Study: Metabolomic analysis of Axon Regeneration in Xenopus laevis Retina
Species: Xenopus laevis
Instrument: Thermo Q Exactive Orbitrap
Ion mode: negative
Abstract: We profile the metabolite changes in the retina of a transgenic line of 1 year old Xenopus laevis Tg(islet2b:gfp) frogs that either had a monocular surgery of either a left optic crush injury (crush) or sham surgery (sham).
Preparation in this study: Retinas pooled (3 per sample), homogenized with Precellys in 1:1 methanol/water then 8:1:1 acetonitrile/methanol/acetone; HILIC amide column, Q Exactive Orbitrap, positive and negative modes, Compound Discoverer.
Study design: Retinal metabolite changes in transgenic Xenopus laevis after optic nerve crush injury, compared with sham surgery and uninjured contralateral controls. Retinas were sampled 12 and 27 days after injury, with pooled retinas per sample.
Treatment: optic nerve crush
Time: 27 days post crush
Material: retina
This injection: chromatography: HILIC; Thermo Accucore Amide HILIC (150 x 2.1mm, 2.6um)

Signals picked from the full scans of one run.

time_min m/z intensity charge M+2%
6.08 118.9296 3.5e3 - -
6.08 218.0932 3.3e3 - -
6.08 240.9286 3.2e3 - -
6.08 194.9881 2.4e3 - -
6.08 119.0338 2.3e3 - -
6.08 217.0294 2.3e3 - -
6.08 162.9117 1.8e3 - -
6.08 130.9566 1.8e3 - -
6.14 87.7169 1.5e3 - -
6.17 80.9736 7.7e3 - -
6.19 160.8412 1.4e4 - -
6.19 162.8383 1.2e4 - -
6.19 132.8668 4.9e3 - -
6.24 102.9556 1.4e4 - -
6.28 82.9706 1.5e4 - -
6.28 89.0231 1.3e4 - -
6.28 170.9435 1.2e4 - -
6.28 82.9528 6.0e3 - -
6.28 92.9268 4.1e3 - -
6.28 176.0669 2.3e3 - -
6.28 223.0497 1.7e3 - -
6.33 87.7145 1.7e3 - -
6.35 80.9736 1.3e4 - -
6.36 162.8382 2.7e4 - -
6.36 132.8668 8.8e3 - -
6.36 82.9706 6.9e3 - -
6.36 104.9526 6.2e3 - -
6.36 92.9268 3.5e3 - -
6.38 102.9556 2.1e4 - -
6.38 89.0231 1.3e4 - -
6.38 94.9238 2.8e3 - -
6.38 84.9499 2.0e3 - -
6.38 87.7090 1.9e3 - -
6.40 248.9605 2.5e4 - -
6.40 170.9435 1.5e4 - -
6.40 190.9279 1.3e4 - -
6.40 208.0643 1.2e4 1 38
6.40 105.0181 1.2e4 - -
6.40 316.9480 9.7e3 - -
6.40 218.0932 4.4e3 - -
6.40 172.9405 3.6e3 - -
6.42 172.0873 3.2e4 - -
6.42 128.9585 2.0e4 - -
6.42 164.8353 1.5e4 - -
6.42 132.8668 1.5e4 - -
6.42 170.8701 1.3e4 - -
6.42 238.9315 1.0e4 - -
6.42 134.8639 8.2e3 - -
6.42 172.8671 8.1e3 - -
6.42 196.9465 8.0e3 - -
6.42 127.0002 7.8e3 - -
6.42 157.0109 7.4e3 - -
6.42 258.9160 6.7e3 - -
6.42 264.9346 6.2e3 - -
6.42 137.0081 6.0e3 - -
6.42 189.9310 5.5e3 - -
6.42 130.0611 5.4e3 - -
6.42 134.8650 5.4e3 - -
6.42 221.0526 4.8e3 - -
6.42 129.9747 4.3e3 - -
6.42 326.9035 4.0e3 - -
6.42 136.8621 4.0e3 - -
6.42 384.9357 3.5e3 - -
6.42 135.0289 3.3e3 - -
6.42 330.9638 3.0e3 - -
6.42 174.9554 3.0e3 - -
6.42 230.8997 2.5e3 - -
6.42 387.1149 1.8e3 - -
6.42 186.9175 1.8e3 - -
6.45 160.9146 3.1e3 - -
6.45 91.0009 3.0e3 - -
6.45 789.4257 1.9e3 - -
6.49 132.8668 1.4e4 - -
6.49 124.0063 7.7e3 - -
6.49 228.9027 3.4e3 - -
6.49 218.9631 2.2e3 - -
6.52 80.9735 9.7e3 - -
6.55 82.9706 6.0e3 - -
6.59 87.7151 2.1e3 - -
6.61 102.9556 2.0e4 - -
6.61 89.0231 1.1e4 - -
6.61 92.0058 7.8e3 - -
6.61 134.8638 7.3e3 - -
6.61 92.9268 3.9e3 - -
6.61 221.0527 3.0e3 - -
6.61 217.0296 1.7e3 - -
6.62 87.7151 2.0e3 - -
6.68 172.0873 2.8e4 1 -
6.68 127.0002 5.4e3 - -
6.68 157.0110 4.2e3 - -
6.68 129.9747 3.0e3 - -
6.68 262.9763 1.8e3 - -
6.69 248.9604 2.8e4 - -
6.69 164.8353 2.2e4 - -
6.69 190.9279 1.9e4 - -
6.69 128.9585 1.7e4 - -
6.69 170.8701 1.4e4 - -
6.69 132.8668 1.4e4 - -
6.69 82.9706 1.4e4 - -
6.69 208.0643 1.2e4 - -
6.69 170.9435 1.2e4 - -
6.69 316.9480 1.1e4 - -
6.69 92.0058 9.6e3 - -
6.69 89.0231 9.5e3 - -
6.69 238.9315 9.4e3 - -
6.69 172.8671 8.4e3 - -
6.69 180.8990 7.3e3 - -
6.69 258.9160 7.1e3 - -
6.69 124.0063 6.7e3 - -
6.69 384.9355 5.6e3 - -
6.69 218.0932 5.3e3 - -
6.69 264.9346 5.2e3 - -
6.69 137.0081 4.3e3 - -
6.69 332.9222 3.9e3 - -
6.69 240.9286 3.4e3 - -
6.69 118.9296 3.4e3 - -
6.69 174.9554 3.3e3 - -
6.69 316.8747 1.7e3 - -
6.76 172.0872 2.3e4 - -
6.76 248.9604 1.6e4 - -
6.76 132.8668 1.3e4 - -
6.78 160.8412 3.6e4 - -
6.78 180.9723 3.4e4 - -
6.78 102.9556 2.6e4 - -
6.78 208.0642 1.3e4 - -
6.78 89.0231 1.2e4 - -
6.78 92.0058 1.1e4 - -
6.78 190.9278 1.0e4 - -
6.78 170.9435 9.4e3 - -
6.78 82.9528 7.9e3 - -
6.78 238.9315 6.7e3 - -
6.78 316.9480 6.2e3 - -
6.87 172.0872 3.3e4 1 -
6.87 164.8353 2.4e4 - -
6.87 80.9736 2.3e4 - -
6.87 248.9604 1.9e4 - -
6.87 190.9278 1.9e4 - -
6.87 170.8700 1.7e4 - -
6.87 102.9556 1.5e4 - -
6.87 128.9584 1.4e4 - -
6.87 208.0642 1.4e4 1 30
6.87 170.9434 1.2e4 - -
6.87 172.8671 9.3e3 - -
6.87 238.9315 8.6e3 - -
6.87 82.9706 8.2e3 - -
6.87 180.8989 7.7e3 - -
6.87 316.9480 7.7e3 - -
6.87 105.0181 7.5e3 - -
6.87 258.9159 6.6e3 - -
6.87 196.9464 5.4e3 - -
6.87 264.9345 4.6e3 - -
6.87 127.0002 4.5e3 - -
6.87 306.9193 3.6e3 - -
6.87 179.9020 2.7e3 - -
6.87 789.4307 1.6e3 - -
6.89 189.9309 6.4e3 - -
6.89 124.0063 6.2e3 - -
6.89 136.8621 5.8e3 - -
6.89 215.0324 5.5e3 - -
6.89 158.8458 5.4e3 - -
6.89 172.9405 5.1e3 - -
6.89 157.0109 4.1e3 - -
6.89 228.9026 3.7e3 - -
6.89 248.8870 3.1e3 - -
6.89 129.9747 3.1e3 - -
6.89 326.9036 3.0e3 - -
6.89 262.9762 2.3e3 - -
6.89 296.8904 2.1e3 - -
6.89 452.9229 1.9e3 - -
6.89 256.0494 1.8e3 - -
6.89 235.0835 1.7e3 - -
6.89 140.9851 1.5e3 - -
6.94 134.8638 1.1e4 - -
6.94 169.8731 2.9e3 - -
6.97 789.4678 1.7e3 - -
7.03 180.9723 3.5e4 - -
7.03 80.9736 3.2e4 - -
7.03 172.0872 2.4e4 - -
7.03 102.9556 1.7e4 - -
7.03 82.9706 1.2e4 - -
7.03 132.8668 1.2e4 - -
7.03 190.9278 1.2e4 - -
7.03 170.9434 8.5e3 - -
7.03 89.0231 7.8e3 - -
7.03 104.9526 6.8e3 - -
7.03 238.9315 5.1e3 - -
7.04 164.8353 1.5e4 - -
7.04 170.8700 1.1e4 - -
7.04 172.8671 6.6e3 - -
7.04 180.8989 5.9e3 - -
7.04 124.0063 4.6e3 - -
7.04 218.0932 3.8e3 - -
7.04 384.9357 3.5e3 - -
7.06 789.4426 2.3e3 - -
7.18 134.8638 7.2e3 - -
7.18 105.0181 3.7e3 - -
7.24 82.9706 1.5e4 - -
7.24 104.9527 5.8e3 - -
7.27 789.4124 1.6e3 - -
7.29 102.9556 3.7e4 - -
7.29 248.9604 2.5e4 - -
7.29 82.9706 2.4e4 - -
7.29 170.8701 2.3e4 - -
7.29 208.0643 2.2e4 1 30
7.29 92.0058 2.0e4 - -
7.29 128.9585 1.9e4 - -
7.29 105.0181 1.7e4 - -
7.29 89.0231 1.5e4 - -
7.29 82.9528 1.4e4 - -
7.29 180.8990 1.2e4 - -
7.29 92.9268 9.9e3 - -
7.29 238.9315 8.9e3 - -
7.29 316.9480 8.3e3 - -
7.29 196.9465 7.4e3 - -
7.29 93.0067 6.9e3 - -
7.29 218.0931 6.7e3 - -
7.29 174.9553 6.6e3 - -
7.29 264.9346 5.3e3 - -
7.29 137.0081 5.2e3 - -
7.29 84.9499 4.6e3 - -
7.29 146.9377 4.1e3 - -
7.29 326.9035 4.1e3 - -
7.29 166.8324 4.1e3 - -
7.29 127.0002 3.9e3 - -
7.29 135.0289 3.1e3 - -
7.29 316.8746 3.1e3 - -
7.29 179.9020 3.1e3 - -
7.29 118.9296 2.8e3 - -
7.29 256.0495 2.7e3 - -
7.29 240.9286 2.6e3 - -
7.29 184.8859 2.6e3 - -
7.29 242.9435 2.6e3 - -
7.29 230.8997 2.6e3 - -
7.29 247.8902 2.4e3 - -
7.29 186.9176 2.4e3 - -
7.29 169.8732 2.0e3 - -
7.29 150.9406 1.9e3 - -
7.29 119.9459 1.9e3 - -
7.29 298.8875 1.9e3 - -
7.29 262.9762 1.8e3 - -
7.29 225.0614 1.8e3 - -
7.29 130.9565 1.7e3 - -
7.29 330.9638 1.6e3 - -
7.29 231.0816 1.6e3 - -
7.29 212.9788 1.6e3 - -
7.29 174.8642 1.6e3 - -
7.29 191.9942 1.6e3 - -
7.29 164.9467 1.5e3 - -
7.29 398.9513 1.5e3 - -
7.31 132.8668 2.7e4 - -
7.31 190.9279 2.5e4 - -
7.31 134.8639 1.5e4 - -
7.31 170.9435 1.4e4 - -
7.31 172.8671 1.2e4 - -
7.31 134.8650 9.4e3 - -
7.31 258.9160 8.5e3 - -
7.31 158.8458 7.0e3 - -
7.31 189.9309 7.0e3 - -
7.31 124.0063 6.2e3 - -
7.31 136.8621 5.6e3 - -
7.31 204.9436 5.4e3 - -
7.31 248.8870 5.3e3 - -
7.31 172.9405 5.1e3 - -
7.31 157.0110 4.0e3 - -
7.31 215.0324 3.9e3 - -
7.31 129.9747 3.9e3 - -
7.31 228.9027 3.6e3 - -
7.31 384.9356 3.5e3 - -
7.31 235.0835 3.3e3 - -
7.31 221.0526 2.9e3 - -
7.31 306.9194 2.9e3 - -
7.31 332.9222 2.7e3 - -
7.31 158.9902 2.7e3 - -
7.31 257.9191 2.6e3 - -
7.32 87.7137 1.6e3 - -
7.38 87.7094 1.5e3 - -
7.43 160.8412 2.3e4 - -
7.43 180.9723 2.2e4 - -
7.43 162.8382 2.1e4 - -
7.43 248.9604 1.1e4 - -
7.43 316.9480 5.2e3 - -
7.43 384.9357 3.4e3 - -
7.43 158.8454 1.7e3 - -
7.43 129.9747 1.7e3 - -
7.53 162.8382 3.5e4 - -
7.53 180.9723 2.4e4 - -
7.55 172.0872 2.7e4 1 -
7.55 248.9604 1.8e4 - -
7.55 132.8668 1.7e4 - -
7.55 208.0642 1.2e4 - -
7.55 134.8638 1.1e4 - -
7.55 128.9585 9.2e3 - -
7.55 316.9479 6.9e3 - -
7.55 134.8650 5.8e3 - -
7.55 238.9315 5.2e3 - -
7.55 210.0613 4.5e3 - -
7.55 137.0081 3.4e3 - -
7.55 127.0002 3.3e3 - -
7.55 228.9027 2.4e3 - -
7.55 119.9459 1.6e3 - -
7.57 80.9736 3.4e4 - -
7.57 102.9556 1.7e4 - -
7.57 82.9706 1.5e4 - -
7.57 170.9434 9.1e3 - -
7.57 82.9528 5.2e3 - -
7.57 92.9268 4.9e3 - -
7.57 89.0231 4.7e3 - -
7.57 136.8621 3.6e3 - -
7.57 172.9405 2.9e3 - -
7.57 94.9238 2.7e3 - -
7.57 235.0835 2.0e3 - -
7.57 240.9286 1.9e3 - -
7.57 160.9146 1.7e3 - -
7.57 215.0324 1.5e3 - -
7.58 789.4232 1.8e3 - -
7.60 180.9724 3.5e4 - -
7.60 190.9278 1.8e4 - -
7.60 172.8671 9.0e3 - -
7.60 180.8989 7.0e3 - -
7.60 258.9159 5.9e3 - -
7.60 189.9309 5.3e3 - -
7.60 384.9356 4.9e3 - -
7.60 196.9464 4.8e3 - -
7.60 218.0931 4.1e3 - -
7.60 204.9436 3.3e3 - -
7.60 248.8870 3.2e3 - -
7.60 157.0109 2.5e3 - -
7.60 332.9221 2.2e3 - -
7.60 209.0676 2.0e3 - -
7.60 212.9788 1.7e3 - -
7.60 242.9434 1.7e3 - -
7.64 87.7130 1.7e3 - -
7.65 164.8353 2.5e4 - -
7.65 170.8701 1.3e4 - -
7.65 306.9192 2.9e3 - -
7.72 102.9556 1.8e4 - -
7.72 164.8353 1.4e4 - -
7.72 92.0058 9.3e3 - -
7.72 170.9435 6.5e3 - -
7.72 82.9528 5.9e3 - -
7.83 190.9279 2.7e4 - -
7.83 248.9605 2.5e4 - -
7.83 170.8701 2.4e4 - -
7.83 208.0643 1.9e4 - -
7.83 172.8671 1.5e4 - -
7.83 170.9435 1.3e4 - -
7.83 316.9480 1.2e4 - -
7.83 258.9161 1.1e4 - -
7.83 80.9736 9.9e3 - -
7.83 158.8458 9.3e3 - -
7.83 238.9315 8.7e3 - -
7.83 136.8621 8.2e3 - -
7.83 189.9310 8.2e3 - -
7.83 174.9554 7.5e3 - -
7.83 127.0002 6.9e3 - -
7.83 166.8324 6.5e3 - -
7.83 113.9878 5.8e3 - -
7.83 146.9377 5.4e3 - -
7.83 210.0613 5.3e3 - -
7.83 105.0181 4.9e3 - -
7.83 129.9747 4.6e3 - -
7.83 326.9036 4.1e3 - -
7.83 248.8871 3.6e3 - -
7.83 172.9405 3.5e3 - -
7.83 264.9346 3.3e3 - -
7.83 257.9191 3.3e3 - -
7.83 136.8610 2.9e3 - -
7.83 235.0835 2.6e3 - -
7.83 242.9435 2.5e3 - -
7.83 262.9763 2.3e3 - -
7.83 194.9882 2.2e3 - -
7.83 332.9221 2.1e3 - -
7.83 212.9789 1.7e3 - -
7.83 296.8905 1.6e3 - -
7.86 374.9069 1.6e3 - -
7.88 789.4293 1.7e3 - -
7.92 82.9706 1.1e4 - -
7.92 92.0058 7.3e3 - -
7.92 96.9589 6.4e3 - -
7.92 104.9527 5.6e3 - -
7.92 89.0231 3.9e3 - -
7.92 154.9179 2.4e3 - -
7.97 190.9279 1.7e4 - -
7.97 134.8641 1.3e4 - -
7.97 384.9357 4.8e3 - -
7.97 218.0932 3.9e3 - -
8.09 134.8638 5.3e3 - -
8.11 789.4450 1.9e3 - -
8.13 208.9342 1.6e3 - -
8.14 80.9736 2.5e4 - -
8.14 180.9724 1.6e4 - -
8.14 190.9278 9.4e3 - -
8.14 102.9556 9.3e3 - -
8.14 82.9706 8.7e3 - -
8.14 92.0058 8.5e3 - -
8.14 132.8668 7.7e3 - -
8.14 170.8701 6.7e3 - -
8.14 82.9528 5.8e3 - -
8.14 104.9527 3.7e3 - -
8.21 102.9555 2.9e3 - -
